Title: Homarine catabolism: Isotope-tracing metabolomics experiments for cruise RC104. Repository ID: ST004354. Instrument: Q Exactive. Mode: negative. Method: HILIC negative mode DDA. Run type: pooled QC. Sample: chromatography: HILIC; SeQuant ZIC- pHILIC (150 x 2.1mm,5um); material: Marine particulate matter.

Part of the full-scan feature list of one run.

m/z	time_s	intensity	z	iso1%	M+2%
470.837	1466	7.7e4	-	-	-
206.068	1466	7.4e4	-	-	-
108.038	1466	6.8e4	-	-	-
96.027	1467	9.2e4	-	-	-
399.884	1467	7.6e4	-	-	-
214.073	1467	7.4e4	-	-	-
220.084	1467	7.8e4	-	-	-
87.027	1467	7.6e4	-	-	-
205.159	1468	5.5e4	-	-	-
395.371	1471	8.0e4	-	-	-
216.088	1471	7.6e4	-	-	-
288.920	1471	9.3e4	-	-	-
207.088	1471	8.6e4	-	-	-
215.009	1471	7.8e4	-	-	-
163.498	1472	9.1e4	-	-	-
90.990	1472	6.9e4	-	-	-
295.923	1473	8.2e4	-	-	-
162.998	1473	7.2e4	-	-	-
556.805	1475	9.6e4	-	-	-
142.040	1475	8.7e4	-	-	-
139.993	1475	8.0e4	-	-	-
115.039	1476	8.2e4	-	-	-
82.016	1477	9.9e4	-	-	-
230.068	1477	9.2e4	-	-	-
99.007	1477	9.2e4	-	-	-
169.061	1478	8.3e4	-	-	-
132.029	1478	8.2e4	-	-	-
214.073	1479	8.5e4	-	-	-
174.066	1481	9.7e4	-	-	-
158.955	1481	8.1e4	-	-	-
109.022	1481	7.8e4	-	-	-
470.838	1483	9.6e4	-	-	-
641.823	1483	8.1e4	-	-	-
574.820	1483	7.8e4	-	-	-
548.828	1484	8.0e4	-	-	-
769.769	1484	7.8e4	-	-	-
124.003	1485	8.6e4	-	-	-
91.021	1486	9.9e4	-	-	-
455.848	1486	9.7e4	-	-	-
622.296	1486	9.4e4	-	-	-
730.787	1488	8.8e4	-	-	-
218.068	1491	9.0e4	-	-	-
416.899	1493	9.8e4	-	-	-
153.041	1493	8.7e4	-	-	-
135.038	1494	8.2e4	-	-	-
